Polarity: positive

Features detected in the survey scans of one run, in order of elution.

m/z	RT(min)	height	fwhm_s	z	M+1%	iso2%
101.071	15.04	4.6e1	6	-	-	-
270.099	15.04	3.3e1	5	-	-	-
433.252	15.04	1.2e1	4	-	-	-
555.553	15.04	1.2e1	4	-	-	-
131.535	15.04	1.0e1	5	-	-	-
648.649	15.05	2.7e1	10	-	-	-
586.544	15.05	1.9e1	3	-	-	-
550.530	15.06	3.5e1	7	-	-	-
560.528	15.06	2.8e1	4	-	-	-
664.671	15.06	1.8e1	4	-	-	-
149.029	15.06	1.3e1	4	-	-	-
422.396	15.06	8.1e0	3	-	-	-
142.987	15.07	4.1e1	4	-	-	-
539.205	15.07	4.1e1	6	-	-	-
508.492	15.07	3.3e1	11	-	-	-
616.585	15.07	2.2e1	10	-	-	-
593.601	15.07	1.8e1	5	-	-	-
302.989	15.07	1.6e1	5	-	-	-
165.994	15.08	5.2e1	14	-	-	-
580.592	15.08	4.3e1	5	-	-	-
138.979	15.08	3.2e1	11	-	-	-
286.906	15.08	2.1e1	4	-	-	-
102.511	15.08	1.6e1	9	-	-	-
609.609	15.08	1.5e1	5	-	-	-
137.969	15.08	1.4e1	12	-	-	-
559.490	15.08	9.3e0	4	-	-	-
453.800	15.09	3.2e1	3	-	-	-
632.626	15.09	3.0e1	7	-	-	-
662.651	15.09	2.3e1	4	-	-	-
618.592	15.09	2.3e1	5	-	-	-
313.906	15.09	2.2e1	9	-	-	-
623.642	15.09	2.2e1	5	-	-	-
582.602	15.09	2.0e1	4	-	-	-
485.298	15.09	1.4e1	7	-	-	-
663.667	15.09	1.0e1	6	-	-	-
185.992	15.09	9.9e0	6	-	-	-
153.967	15.09	8.1e0	3	-	-	-
223.989	15.09	5.0e1	4	-	-	-
650.656	15.09	2.7e1	4	-	-	-
338.342	15.09	2.3e1	5	-	-	-
